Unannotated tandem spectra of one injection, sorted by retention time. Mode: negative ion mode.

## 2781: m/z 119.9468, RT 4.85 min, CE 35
```
	52.7675: 7%
	55.3486: 8%
	58.0669: 7%
	58.2931: 7%
	59.3730: 8%
	61.9881: 100%
	92.7560: 7%
```

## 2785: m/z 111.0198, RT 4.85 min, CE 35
```
	60.4395: 93%
	61.9529: 100%
	78.9586: 99%
	98.1905: 95%
```

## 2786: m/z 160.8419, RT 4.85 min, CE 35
```
	90.0535: 49%
	104.9856: 56%
	129.8468: 52%
	160.8415: 100%
```

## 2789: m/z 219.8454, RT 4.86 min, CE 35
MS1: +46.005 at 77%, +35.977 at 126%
```
	53.9155: 64%
	129.8669: 100%
	134.8643: 72%
	140.9626: 70%
	149.9447: 76%
	150.0038: 89%
	150.0100: 81%
	180.0619: 63%
	203.0230: 73%
	211.1180: 79%
	216.0718: 67%
	219.8449: 81%
```

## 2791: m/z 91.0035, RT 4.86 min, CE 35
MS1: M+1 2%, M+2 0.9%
```
	50.8879: 100%
	54.0893: 88%
	62.1657: 88%
	66.7127: 90%
	84.6391: 88%
	86.7704: 97%
```

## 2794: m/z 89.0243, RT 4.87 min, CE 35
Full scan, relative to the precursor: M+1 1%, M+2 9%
```
	60.4554: 15%
	62.3003: 16%
	62.6438: 16%
	68.8198: 18%
	69.2214: 15%
	70.2971: 19%
	74.2300: 22%
	77.3403: 19%
	81.4883: 15%
	84.3672: 17%
	89.0241: 100%
```

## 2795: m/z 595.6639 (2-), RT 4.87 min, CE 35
```
	51.2693: 3%
	55.8975: 3%
	67.2055: 3%
	69.3713: 2%
	73.8096: 2%
	78.9587: 35%
	88.0401: 4%
	96.9692: 4%
	111.0194: 8%
	158.9247: 20%
	272.9572: 11%
	278.5954: 2%
	305.0174: 6%
	323.0287: 8%
	350.5066: 2%
	384.9844: 9%
	402.9943: 21%
	405.8659: 3%
	442.1943: 8%
	460.2017: 3%
	586.6589: 5%
	595.6630: 100%
	603.2626: 9%
	788.3307: 9%
	789.3219: 3%
	906.8998: 3%
```

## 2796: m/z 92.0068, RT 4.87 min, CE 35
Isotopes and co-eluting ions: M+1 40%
```
	67.6730: 95%
	73.9180: 81%
	77.4739: 100%
```

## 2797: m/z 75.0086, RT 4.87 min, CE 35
```
	59.8536: 16%
	75.0084: 100%
```

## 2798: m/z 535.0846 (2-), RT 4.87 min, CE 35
```
	57.0645: 9%
	58.3330: 9%
	78.9587: 100%
	91.2990: 10%
	124.5416: 9%
	128.0347: 18%
	143.0458: 13%
	158.9249: 18%
	173.5436: 37%
	272.9558: 10%
	306.5973: 10%
	313.4333: 10%
	313.4548: 9%
	352.3458: 9%
	371.0502: 12%
	373.6397: 9%
	379.2374: 9%
	408.0116: 23%
	509.6131: 9%
	535.0815: 27%
	956.6637: 10%
	962.4062: 10%
```

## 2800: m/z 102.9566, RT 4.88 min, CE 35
```
	50.1535: 74%
	51.1273: 66%
	55.3511: 75%
	56.1686: 75%
	61.3865: 75%
	63.4829: 75%
	63.7468: 73%
	72.1754: 100%
	78.0556: 76%
```

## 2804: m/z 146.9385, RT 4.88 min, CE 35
```
	61.9881: 100%
```

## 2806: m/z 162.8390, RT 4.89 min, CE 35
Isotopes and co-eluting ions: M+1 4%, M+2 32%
```
	50.0161: 37%
	61.9879: 66%
	96.0598: 36%
	99.0779: 37%
	149.9990: 67%
	150.0060: 54%
	150.0126: 67%
	162.8385: 100%
```

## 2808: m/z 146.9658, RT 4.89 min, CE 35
```
	61.9881: 100%
```

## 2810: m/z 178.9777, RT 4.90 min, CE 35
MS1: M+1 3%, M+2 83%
```
	56.7586: 15%
	73.1677: 15%
	73.5973: 17%
	79.8468: 18%
	90.9977: 100%
	108.7255: 16%
	114.7698: 16%
	134.9875: 92%
	172.7480: 18%
```

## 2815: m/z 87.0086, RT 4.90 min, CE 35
```
	54.0830: 95%
	57.0290: 94%
	57.9759: 91%
	59.9851: 96%
	73.0875: 100%
```

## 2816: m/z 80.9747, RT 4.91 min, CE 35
```
	52.3713: 81%
	60.7934: 89%
	63.7108: 97%
	65.4114: 100%
	68.1371: 85%
	71.8129: 100%
```

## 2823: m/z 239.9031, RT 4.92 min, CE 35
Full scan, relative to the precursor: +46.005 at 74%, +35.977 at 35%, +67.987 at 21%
```
	56.9456: 67%
	75.8921: 73%
	76.0370: 74%
	116.1529: 78%
	134.8423: 92%
	149.9853: 96%
	150.0000: 100%
```

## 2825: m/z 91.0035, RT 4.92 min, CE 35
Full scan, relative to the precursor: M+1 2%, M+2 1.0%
```
	51.3686: 88%
	56.3231: 100%
	57.5039: 94%
	72.8790: 92%
```

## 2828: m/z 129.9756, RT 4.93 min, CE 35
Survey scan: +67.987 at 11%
```
	61.9881: 100%
```

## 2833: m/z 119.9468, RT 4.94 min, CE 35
```
	50.0369: 9%
	50.9735: 9%
	61.9881: 100%
	72.8960: 9%
	91.8928: 8%
	116.0364: 11%
```

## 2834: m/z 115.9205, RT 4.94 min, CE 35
```
	73.0029: 30%
	99.9252: 100%
	105.8875: 28%
	115.9201: 68%
```

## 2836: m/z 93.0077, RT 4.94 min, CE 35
```
	52.7827: 99%
	66.4643: 100%
	71.2475: 87%
	72.2394: 95%
	80.8432: 78%
	87.4802: 83%
```

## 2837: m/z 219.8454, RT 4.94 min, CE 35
```
	88.0399: 100%
	89.0432: 55%
	98.0409: 35%
	113.0773: 36%
	131.9130: 36%
	147.0853: 43%
	154.0428: 41%
	204.2327: 36%
	219.8446: 44%
```

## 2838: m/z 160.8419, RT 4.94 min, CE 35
```
	56.3874: 27%
	59.3301: 29%
	77.8270: 29%
	88.7270: 32%
	94.5442: 33%
	96.7282: 27%
	103.8091: 28%
	104.9857: 41%
	109.9479: 24%
	123.5297: 27%
	140.2262: 35%
	160.8416: 100%
```

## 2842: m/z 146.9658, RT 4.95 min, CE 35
```
	61.9881: 100%
```

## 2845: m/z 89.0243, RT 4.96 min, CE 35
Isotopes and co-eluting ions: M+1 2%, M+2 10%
```
	51.1585: 17%
	54.8125: 20%
	59.0135: 23%
	89.0240: 100%
```

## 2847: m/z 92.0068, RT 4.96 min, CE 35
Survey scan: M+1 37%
```
	50.5890: 87%
	56.6656: 90%
	60.7337: 85%
	63.5596: 91%
	66.6137: 84%
	69.6084: 85%
	73.2102: 100%
	83.9908: 84%
```

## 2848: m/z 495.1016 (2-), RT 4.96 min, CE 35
```
	59.7739: 13%
	63.4965: 15%
	74.0243: 19%
	78.9588: 89%
	86.7591: 14%
	99.0560: 14%
	128.0349: 65%
	143.0459: 65%
	146.9651: 13%
	153.0666: 14%
	169.0617: 24%
	185.2492: 14%
	198.1718: 13%
	204.7693: 16%
	210.0881: 14%
	254.0779: 19%
	272.0882: 29%
	272.9570: 24%
	301.1115: 15%
	306.7481: 14%
	339.0793: 18%
	346.0553: 29%
	371.0511: 24%
	408.0107: 34%
	451.0181: 28%
	486.0966: 20%
	486.3258: 14%
	495.1017: 100%
	526.1186: 14%
	686.1424: 31%
	718.1129: 66%
	719.1154: 21%
	719.8218: 14%
	734.4042: 13%
	756.7697: 14%
	868.0146: 15%
```

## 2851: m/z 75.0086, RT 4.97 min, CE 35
```
	51.8301: 24%
	59.9179: 16%
	63.5266: 17%
	68.5270: 15%
	72.7416: 16%
	75.0085: 100%
```

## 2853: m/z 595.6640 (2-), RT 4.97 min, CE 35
```
	57.9962: 5%
	58.2814: 6%
	62.3539: 5%
	74.8442: 4%
	78.9587: 41%
	84.3222: 4%
	94.5761: 4%
	96.9692: 11%
	104.2985: 5%
	111.0198: 8%
	116.0804: 4%
	158.9249: 20%
	164.0566: 5%
	188.3223: 4%
	208.1917: 4%
	210.5669: 4%
	272.9562: 14%
	277.2039: 4%
	305.0178: 8%
	308.0363: 5%
	323.0288: 14%
	384.9844: 11%
	402.9949: 33%
	463.6898: 5%
	465.1267: 5%
	595.6630: 100%
	603.2626: 12%
	788.3298: 9%
	960.8710: 5%
	1052.8279: 4%
	1103.6600: 5%
	1121.6981: 5%
```

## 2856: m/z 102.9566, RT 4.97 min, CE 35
```
	59.3512: 94%
	62.9381: 88%
	69.2178: 100%
	69.6747: 90%
	75.1198: 94%
	79.5349: 89%
	87.4616: 99%
	87.6568: 94%
	100.7735: 94%
```

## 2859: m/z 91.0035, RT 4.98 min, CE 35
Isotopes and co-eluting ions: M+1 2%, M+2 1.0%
```
	51.3911: 83%
	55.2067: 75%
	61.5052: 100%
	61.9877: 75%
	73.2829: 80%
	77.1867: 93%
	83.4758: 89%
```

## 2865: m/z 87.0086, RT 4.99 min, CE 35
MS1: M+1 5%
```
	53.6971: 100%
	56.6266: 98%
```

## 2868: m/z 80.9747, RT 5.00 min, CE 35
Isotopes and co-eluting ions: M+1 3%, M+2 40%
```
	50.9316: 79%
	57.9267: 75%
	69.5532: 100%
	73.3736: 79%
```

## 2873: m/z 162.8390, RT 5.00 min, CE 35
```
	61.9881: 70%
	118.9919: 87%
	140.0585: 49%
	150.0281: 55%
	162.8386: 100%
```

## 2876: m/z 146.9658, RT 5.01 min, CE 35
```
	61.9881: 100%
```

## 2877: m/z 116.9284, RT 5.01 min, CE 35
```
	72.6136: 3%
	73.0290: 11%
	81.8031: 4%
	83.7981: 4%
	86.7084: 4%
	99.9255: 100%
	116.9282: 68%
```

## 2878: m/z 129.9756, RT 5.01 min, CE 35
```
	61.9880: 100%
```

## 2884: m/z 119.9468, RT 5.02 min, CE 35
```
	61.9881: 100%
	72.5767: 9%
	85.2110: 10%
	86.1797: 10%
```

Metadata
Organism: Vibrio cholerae
Acquired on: Thermo Fusion Orbitrap
Material: bacterial cells
Method: rp neg
Strain: N16961 background
Sample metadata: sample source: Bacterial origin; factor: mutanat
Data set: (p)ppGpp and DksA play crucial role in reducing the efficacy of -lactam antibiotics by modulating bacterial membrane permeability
